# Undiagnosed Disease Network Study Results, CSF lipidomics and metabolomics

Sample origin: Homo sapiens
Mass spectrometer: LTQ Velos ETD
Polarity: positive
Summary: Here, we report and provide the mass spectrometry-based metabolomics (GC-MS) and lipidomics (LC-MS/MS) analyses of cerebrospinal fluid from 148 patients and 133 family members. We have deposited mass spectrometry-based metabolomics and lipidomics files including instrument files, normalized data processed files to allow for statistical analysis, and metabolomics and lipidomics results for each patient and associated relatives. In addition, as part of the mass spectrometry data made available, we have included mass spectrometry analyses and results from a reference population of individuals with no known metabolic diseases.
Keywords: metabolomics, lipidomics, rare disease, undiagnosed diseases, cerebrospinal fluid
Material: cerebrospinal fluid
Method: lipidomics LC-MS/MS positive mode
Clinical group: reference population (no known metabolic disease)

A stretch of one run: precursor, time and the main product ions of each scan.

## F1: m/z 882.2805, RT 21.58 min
strong (>30%): 237.080 238.080 239.076
medium (5-30%): 163.061 240.077 313.096
weak (<5%): 311.100

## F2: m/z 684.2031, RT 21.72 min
strong (>30%): 221.085 341.018 355.071 359.029 429.090
medium (5-30%): 147.066 149.045 207.033 225.043 239.096 267.000 281.052 285.010 299.062 400.986 475.004
weak (<5%): 223.064

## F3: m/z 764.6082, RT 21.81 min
strong (>30%): 184.039
medium (5-30%): 185.032 186.013

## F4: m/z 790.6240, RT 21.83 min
strong (>30%): 184.052
medium (5-30%): 185.042 186.027

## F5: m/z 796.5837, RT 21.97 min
strong (>30%): 796.575
medium (5-30%): 184.074 655.567
weak (<5%): 95.086 227.201 341.306 358.310

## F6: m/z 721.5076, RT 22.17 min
strong (>30%): 184.074 213.968 223.098 456.788 580.539 609.078 711.962
medium (5-30%): 97.098 107.935

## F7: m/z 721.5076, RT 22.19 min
strong (>30%): 269.195 580.618 591.383 636.560 661.553 663.628 685.454 703.602 704.619
medium (5-30%): 445.215 451.233 477.405 493.246 531.389 551.646 603.522 607.376 623.556 633.415 644.495 647.371 657.947 662.855 675.329 676.896 689.631 702.546 713.242

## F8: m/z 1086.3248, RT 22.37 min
strong (>30%): 702.559 833.751 856.707 997.608 1001.642 1026.559 1028.452 1044.123 1068.158 1068.947
medium (5-30%): 420.338 454.207 698.535 729.509 730.270 737.452 789.684 814.247 842.466 849.526 853.855 854.999 936.676 1004.887 1037.430 1049.041 1050.744 1076.696

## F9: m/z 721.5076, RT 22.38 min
strong (>30%): 184.074 363.736 371.162 456.751 616.154
medium (5-30%): 95.920 96.957 204.082 358.689 473.273 525.278 659.891

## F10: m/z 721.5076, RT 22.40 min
strong (>30%): 721.500
medium (5-30%): 661.323 663.365 703.565
weak (<5%): 184.122 309.065 465.390 467.128 479.453 481.343 521.252 571.685 579.392 591.317 592.667 617.448 633.388 636.559 645.388 647.840 658.861 662.390 665.424 676.986 685.561 687.770 702.736 704.609

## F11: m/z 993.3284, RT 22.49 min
strong (>30%): 907.783 933.800 934.863 935.762 975.033 975.817 976.796
medium (5-30%): 287.058 547.374 631.386 641.518 661.604 677.823 691.443 694.418 749.086 822.834 827.789 870.899 904.693 905.313 908.757 930.063 933.008 957.632 958.781 977.471 984.999

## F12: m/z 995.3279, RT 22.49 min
strong (>30%): 699.584 741.554 909.712 926.131 935.629 936.591 937.671 977.569
medium (5-30%): 276.299 487.341 625.322 647.335 653.523 689.512 772.786 790.759 831.873 849.696 850.898 852.862 892.680 893.697 900.695 922.528 934.856 951.376 957.585 985.953

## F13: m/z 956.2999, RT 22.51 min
strong (>30%): 237.080 238.080 239.076
medium (5-30%): 163.061 240.077
weak (<5%): 223.065 311.099

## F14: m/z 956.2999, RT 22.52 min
strong (>30%): 907.270
medium (5-30%): 237.048 906.334

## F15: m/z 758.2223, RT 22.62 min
strong (>30%): 149.045 221.085 281.052 299.062 341.019 355.071 359.030 415.038
medium (5-30%): 147.066 167.056 207.033 225.044 239.096 267.000 285.011 326.966 344.977 429.090 475.005
weak (<5%): 400.986 503.110

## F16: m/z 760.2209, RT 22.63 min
strong (>30%): 149.045 221.085 281.052 282.052 283.049 299.062 341.018 342.019 343.016 355.071 359.029 415.037 417.036
medium (5-30%): 147.066 184.074 207.033 222.085 223.080 225.043 239.096 300.063 301.060 344.977 356.072 357.068 360.030 361.027 416.038

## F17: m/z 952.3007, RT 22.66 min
strong (>30%): 903.193
medium (5-30%): 237.006
weak (<5%): 901.921

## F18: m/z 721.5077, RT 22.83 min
strong (>30%): 108.858 114.885 184.074 204.886 241.159 244.993 277.988 367.678 387.143 409.879 475.906 597.978 649.357

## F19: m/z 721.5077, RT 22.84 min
strong (>30%): 636.449 661.477 663.329 685.518 702.831 703.578 704.592
medium (5-30%): 343.116 465.381 475.370 481.528 493.371 499.410 545.388 572.203 591.294 595.468 632.708 633.648 647.503 650.342 658.077 660.788 662.568 665.393 676.911 689.504 712.806

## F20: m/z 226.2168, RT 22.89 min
strong (>30%): 100.078 141.081 166.143 167.115 208.131
medium (5-30%): 123.102 140.170 150.139 168.157 169.213 184.171 209.268
weak (<5%): 155.153

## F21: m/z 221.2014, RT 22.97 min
strong (>30%): 203.123 221.202
medium (5-30%): 161.185 162.069 164.919 175.146 179.178 204.116
weak (<5%): 111.087 123.137 135.084 147.160 150.150 163.164 193.246

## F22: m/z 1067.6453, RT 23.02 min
strong (>30%): 843.396 899.458 955.520
medium (5-30%): 787.335 1011.583

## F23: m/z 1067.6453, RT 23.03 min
strong (>30%): 1011.711 1012.449
medium (5-30%): 955.656 956.597

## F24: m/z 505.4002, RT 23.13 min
strong (>30%): 217.159 235.245 487.396 488.384 496.992
medium (5-30%): 189.219 207.215 221.185 267.227 364.322 371.234 407.170 426.969 428.268 431.360 445.457 446.772 447.489 469.398 475.206
weak (<5%): 139.156 165.183 225.140 293.009 320.150 391.266 395.433 417.298

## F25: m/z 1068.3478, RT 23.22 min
strong (>30%): 1012.679
medium (5-30%): 759.676 784.663 787.664 956.726 1008.899
weak (<5%): 636.459 1011.602 1050.665

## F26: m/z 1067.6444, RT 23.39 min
strong (>30%): 955.520
medium (5-30%): 899.458 1011.584

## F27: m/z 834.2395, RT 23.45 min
strong (>30%): 149.045 221.085 281.052 299.063 355.071 356.072 357.069
medium (5-30%): 147.066 222.085 223.082 225.044 239.096 266.999 282.051 283.049 285.010 300.063 301.062 341.019 342.018 343.018 359.029 361.027 400.987 402.985 415.039 416.042 417.036

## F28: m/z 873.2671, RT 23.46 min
strong (>30%): 309.311 710.720 711.596 812.609 813.624 814.685 815.575 854.812 855.750
medium (5-30%): 310.287 504.323 505.328 589.237 613.446 629.110 692.535 768.210 784.850 785.771 788.623 796.849 797.965 798.764 827.864 829.796 837.083 837.781 856.764

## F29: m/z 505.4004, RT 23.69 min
strong (>30%): 497.027 505.404
medium (5-30%): 375.157 407.267 445.117 447.223 487.314 488.287
weak (<5%): 235.158 253.164 281.170 285.181 345.246 392.471 420.073 448.073 459.434 463.165 464.325 469.316 470.302 500.167

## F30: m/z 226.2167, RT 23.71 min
strong (>30%): 141.073 166.131 167.166 226.214
medium (5-30%): 140.138 150.121 208.257 209.234
weak (<5%): 127.158

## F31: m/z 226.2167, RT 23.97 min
strong (>30%): 141.110 166.118 167.161 168.142 208.204
medium (5-30%): 123.165 150.133 169.065 180.217 184.205 185.064 209.162
weak (<5%): 137.117 152.107

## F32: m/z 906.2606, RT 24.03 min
strong (>30%): 149.045 221.085 225.044 281.052 285.010 299.062 341.019 355.071 359.029
medium (5-30%): 147.066 167.056 207.033 239.096 267.000 326.967 342.019 344.977 356.071 360.030 400.986 415.038 418.996 429.090 475.005
weak (<5%): 282.052 295.104

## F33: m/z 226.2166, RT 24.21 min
strong (>30%): 86.112 100.106 141.109 166.099
medium (5-30%): 126.168 150.155 154.199 155.151 184.209 208.168 209.178
weak (<5%): 143.058 180.198 185.002

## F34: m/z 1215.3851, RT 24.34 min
strong (>30%): 773.753 852.840 886.851 919.395 1017.820 1019.011 1065.860 1098.190 1130.196 1157.043 1157.966 1167.809 1175.719 1179.576 1185.339 1197.115 1197.957
medium (5-30%): 640.677 854.305 932.483 1015.827 1046.045 1065.047 1072.050 1077.228 1126.803 1155.641 1187.672

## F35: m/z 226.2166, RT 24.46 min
strong (>30%): 86.120 100.100 141.099 166.115 167.141
medium (5-30%): 123.114 168.167 180.191 184.165 208.188

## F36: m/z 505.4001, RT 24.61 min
strong (>30%): 445.198 447.177 487.383 497.131
medium (5-30%): 152.908 253.151 267.264 281.143 283.114 285.081 331.088 333.781 342.024 361.364 401.184 417.082 418.253 419.244 420.910 431.411 446.053 448.007 462.728 469.243 470.389 488.349 496.269
weak (<5%): 449.362

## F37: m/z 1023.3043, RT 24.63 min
strong (>30%): 937.533 962.619 963.804 964.955 993.766 1004.661 1005.943
medium (5-30%): 577.298 767.043 784.832 795.660 811.930 815.492 837.856 838.781 865.761 867.219 873.525 901.099 921.926 938.720 949.063 965.785 979.554 983.381 985.361 987.736 994.750

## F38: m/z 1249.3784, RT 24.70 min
strong (>30%): 237.080
medium (5-30%): 207.069 223.065 238.080 239.077 338.105 1061.459 1101.799 1215.349
weak (<5%): 199.843 275.989 335.407 350.687 350.705 383.209 460.144 464.833 785.497 1062.575 1110.115

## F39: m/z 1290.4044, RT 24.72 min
strong (>30%): 685.354 740.444 917.859 1228.058 1231.016 1240.780 1246.933 1271.186 1272.404
medium (5-30%): 1132.683 1231.853 1237.942

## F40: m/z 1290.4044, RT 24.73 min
strong (>30%): 681.250 809.548 1003.592 1078.288 1141.060 1204.991 1233.848 1236.960 1243.886 1247.969 1249.955 1253.794 1272.404
medium (5-30%): 711.962 908.729 983.911 1065.213 1069.297 1119.754 1147.676 1205.874 1231.073 1239.553 1260.831

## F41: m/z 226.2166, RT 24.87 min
strong (>30%): 86.123 100.098 141.133 166.104 167.121 226.218
medium (5-30%): 127.106 140.148 150.185 169.199 184.226 208.066 209.188
weak (<5%): 165.076

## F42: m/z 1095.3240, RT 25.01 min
strong (>30%): 92.890 163.903 174.836 179.233 190.899 213.177 393.080 444.177 527.216 555.097 599.858 604.320

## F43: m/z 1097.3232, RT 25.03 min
strong (>30%): 815.480 897.261 1051.596 1053.188 1074.792 1077.865 1079.221 1079.955
medium (5-30%): 647.386 657.194 697.206 706.592 749.847 758.270 782.328 786.552 801.267 855.564 870.951 947.347 953.193 960.036 963.467 981.933 1037.954 1039.676 1041.325 1077.016

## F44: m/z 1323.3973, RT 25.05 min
strong (>30%): 237.080
medium (5-30%): 223.064 238.081 239.076
weak (<5%): 207.071

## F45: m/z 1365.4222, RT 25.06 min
strong (>30%): 974.772 978.936 1017.637 1336.129 1346.890 1347.980
medium (5-30%): 814.093 969.049 1157.414 1215.021 1216.200 1230.966 1233.798 1280.554 1299.840 1304.271 1305.945 1307.828 1319.167 1329.922

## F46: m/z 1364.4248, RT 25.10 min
strong (>30%): 561.299 771.693 942.623 1029.810 1040.751 1250.050 1279.772 1303.992 1304.914 1321.090 1334.825 1342.028 1362.924
medium (5-30%): 421.368 580.201 1044.988 1090.798 1102.971 1194.473 1245.475 1265.737 1274.723 1277.916 1346.017

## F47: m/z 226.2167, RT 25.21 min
strong (>30%): 86.112 100.115 141.124 166.104 167.152
medium (5-30%): 123.140 126.143 127.115 140.183 150.135 169.166 180.197 184.224 208.171 209.167

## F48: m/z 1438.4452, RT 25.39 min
strong (>30%): 722.242 1079.079 1352.749 1354.545 1382.012 1420.138
medium (5-30%): 634.356 763.534 972.087 1065.640 1087.541 1115.084 1123.249 1130.921 1230.186 1238.102 1268.370 1346.327 1362.685 1374.733 1378.302 1378.991 1392.062 1394.945 1407.968 1418.962 1421.240

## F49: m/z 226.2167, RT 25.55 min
strong (>30%): 86.105 100.134 141.129 166.157 167.170 168.203
medium (5-30%): 123.163 127.128 154.186 169.154 180.221 184.168 208.191 209.237
weak (<5%): 184.897

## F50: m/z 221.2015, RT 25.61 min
strong (>30%): 221.202
medium (5-30%): 161.071 162.073 175.161 203.148
weak (<5%): 125.127 136.163 149.170 151.181 159.171 177.218 179.227 189.156 193.202 193.821 209.102

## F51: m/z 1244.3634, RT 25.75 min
strong (>30%): 797.871 1176.819 1187.985 1201.010 1209.225 1210.220 1227.048 1228.296
medium (5-30%): 455.260 591.837 645.263 686.745 915.451 987.283 988.907 1019.675 1083.441 1099.250 1106.953 1114.059 1147.430 1183.101 1185.034 1207.091 1213.823 1225.196 1229.340
weak (<5%): 891.406
